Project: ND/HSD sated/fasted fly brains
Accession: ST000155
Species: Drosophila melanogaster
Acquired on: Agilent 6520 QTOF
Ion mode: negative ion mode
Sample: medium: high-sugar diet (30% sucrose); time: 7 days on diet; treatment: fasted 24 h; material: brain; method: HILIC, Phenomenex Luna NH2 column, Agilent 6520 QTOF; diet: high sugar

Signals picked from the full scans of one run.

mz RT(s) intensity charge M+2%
915.477 333 8.6e2 - -
261.064 333 7.1e2 - -
939.503 333 6.8e2 - -
895.474 334 1.3e3 - -
156.948 335 8.9e2 - -
224.055 336 1.6e3 - -
845.529 336 1.4e3 - -
228.339 336 8.1e2 - -
247.046 337 1.4e3 - -
727.995 337 7.2e2 - -
114.925 337 6.5e2 - -
235.181 338 1.1e3 - -
877.485 338 1.1e3 - -
485.277 338 6.8e2 - -
209.068 338 6.3e2 - -
311.175 340 1.1e3 - -
205.160 340 7.7e2 - -
138.938 340 6.8e2 - -
251.203 342 8.3e2 - -
969.005 343 8.2e2 - -
715.517 343 6.8e2 - -
233.045 344 8.3e2 - -
605.998 345 6.8e2 - -
293.181 346 1.7e3 - -
843.509 346 7.6e2 - -
209.066 346 7.0e2 - -
821.524 347 7.0e2 - -
297.244 348 1.9e3 1 -
285.046 348 1.0e3 - -
855.977 348 8.9e2 - -
230.209 348 7.7e2 - -
176.981 349 1.1e3 - -
251.201 350 7.3e2 - -
280.988 351 6.5e2 - -
209.071 351 6.3e2 - -
485.282 352 7.8e2 - -
417.076 352 7.0e2 - -
233.925 353 7.0e2 - -
239.125 353 6.9e2 - -
739.509 354 7.2e2 - -
312.905 354 6.8e2 - -
353.212 354 6.8e2 - -
233.045 355 1.2e3 - -
810.519 355 1.2e3 - -
239.075 355 9.9e2 - -
361.145 355 7.5e2 - -
247.047 356 1.7e3 - -
253.019 356 8.2e2 - -
112.985 358 7.5e2 - -
327.162 358 7.2e2 - -
311.181 359 1.2e3 - -
781.484 359 9.1e2 - -
341.110 359 9.0e2 - -
605.990 360 6.9e2 - -
194.938 361 1.7e3 - -
712.491 361 9.5e2 - -
341.106 361 7.8e2 - -
254.906 361 7.6e2 - -
803.471 362 1.2e3 - -
201.036 362 7.8e2 - -
263.047 362 7.1e2 - -
257.923 362 6.5e2 - -
217.026 362 6.3e2 - -
116.071 363 1.3e3 - -
286.910 363 1.2e3 - -
269.241 363 9.0e2 - -
288.910 363 7.8e2 - -
94.981 363 6.9e2 - -
209.071 363 6.8e2 - -
205.160 364 8.7e2 - -
807.989 364 8.3e2 - -
1031.981 364 7.3e2 - -
345.171 365 1.3e3 - -
417.073 365 6.4e2 - -
341.111 366 7.8e2 - -
779.471 367 1.7e3 - -
744.550 367 1.3e3 - -
361.007 367 8.0e2 - -
254.900 367 8.0e2 - -
379.085 368 9.1e2 - -
195.036 368 6.9e2 - -
605.999 368 6.5e2 - -
285.099 369 2.0e3 - -
215.034 369 1.4e3 - -
192.902 369 1.1e3 - -
439.270 369 7.5e2 - -
330.912 369 6.7e2 - -
804.472 369 6.3e2 - -
156.947 370 1.2e3 - -
200.172 370 9.4e2 - -
285.045 370 9.0e2 - -
341.106 370 7.9e2 - -
161.043 370 7.0e2 - -
114.926 370 6.7e2 - -
234.923 370 6.3e2 - -
280.253 371 1.3e3 - -
717.527 371 9.0e2 - -
177.041 372 7.9e2 - -
449.135 372 7.8e2 - -
215.036 375 1.0e3 - -
780.474 375 9.3e2 - -
247.047 376 1.7e3 - -
193.054 376 1.6e3 - -
715.514 376 1.1e3 - -
659.516 377 7.4e2 - -
225.071 377 7.2e2 - -
177.039 378 9.4e2 - -
706.993 378 7.9e2 - -
176.930 379 7.4e2 - -
337.896 379 6.6e2 - -
738.506 380 1.4e3 - -
233.923 380 8.6e2 - -
659.511 380 8.0e2 - -
285.096 381 1.6e3 - -
254.907 381 8.0e2 - -
285.042 382 9.2e2 - -
335.902 382 8.5e2 - -
958.973 386 1.1e3 - -
138.939 386 8.4e2 - -
285.048 386 8.3e2 - -
115.072 388 1.6e3 - -
507.272 388 1.3e3 - -
121.030 388 7.8e2 - -
176.983 389 1.3e3 - -
687.543 389 1.3e3 - -
509.286 389 8.5e2 - -
129.091 389 8.0e2 - -
247.047 390 1.8e3 - -
177.036 390 9.8e2 - -
205.161 390 7.4e2 - -
239.080 390 7.3e2 - -
483.275 390 6.7e2 - -
271.084 390 6.4e2 - -
215.036 391 9.0e2 - -
235.180 392 9.2e2 - -
204.084 392 6.8e2 - -
253.017 393 7.9e2 - -
969.002 394 9.0e2 - -
135.970 395 1.1e3 - -
435.083 396 1.1e3 - -
138.019 396 1.0e3 - -
483.271 396 8.5e2 - -
205.158 396 7.0e2 - -
114.926 397 7.0e2 - -
192.069 397 6.4e2 - -
292.891 398 1.4e3 - -
195.033 399 6.5e2 - -
297.242 401 6.7e2 - -
233.920 402 6.7e2 - -
212.073 403 7.0e2 - -
330.915 403 6.3e2 - -
176.981 404 1.2e3 - -
285.045 404 1.1e3 - -
739.516 405 6.6e2 - -
205.156 406 6.5e2 - -
152.935 406 6.3e2 - -
254.902 407 9.0e2 - -
233.923 407 7.6e2 - -
605.995 408 7.1e2 - -
337.898 409 7.1e2 - -
150.936 409 6.4e2 - -
271.084 410 6.7e2 - -
247.047 411 1.9e3 - -
379.084 411 9.4e2 - -
249.027 413 1.1e3 - -
254.906 413 7.5e2 - -
261.054 413 7.3e2 - -
233.044 414 1.3e3 - -
176.928 414 9.2e2 - -
199.296 416 9.3e2 - -
297.244 416 7.1e2 - -
261.057 417 9.6e2 - -
481.257 419 1.2e3 - -
715.513 419 7.3e2 - -
148.043 420 1.2e3 - -
177.039 420 9.2e2 - -
209.068 420 7.6e2 - -
288.907 420 6.4e2 - -
295.157 422 1.1e3 - -
717.526 424 6.6e2 - -
253.217 425 9.9e2 - -
257.924 425 7.3e2 - -
176.928 426 8.8e2 - -
396.862 426 7.9e2 - -
114.926 426 7.2e2 - -
234.921 426 7.0e2 - -
339.225 426 6.3e2 - -
247.047 427 1.7e3 - -
164.071 427 1.1e3 - -
310.902 427 8.9e2 - -
295.226 428 8.0e2 - -
120.038 429 1.1e3 - -
285.045 429 9.4e2 - -
352.856 432 6.9e2 - -
288.909 436 7.7e2 - -
435.086 437 1.2e3 - -
254.904 437 8.9e2 - -
253.017 437 8.1e2 - -
197.153 437 8.0e2 - -
129.093 437 6.4e2 - -
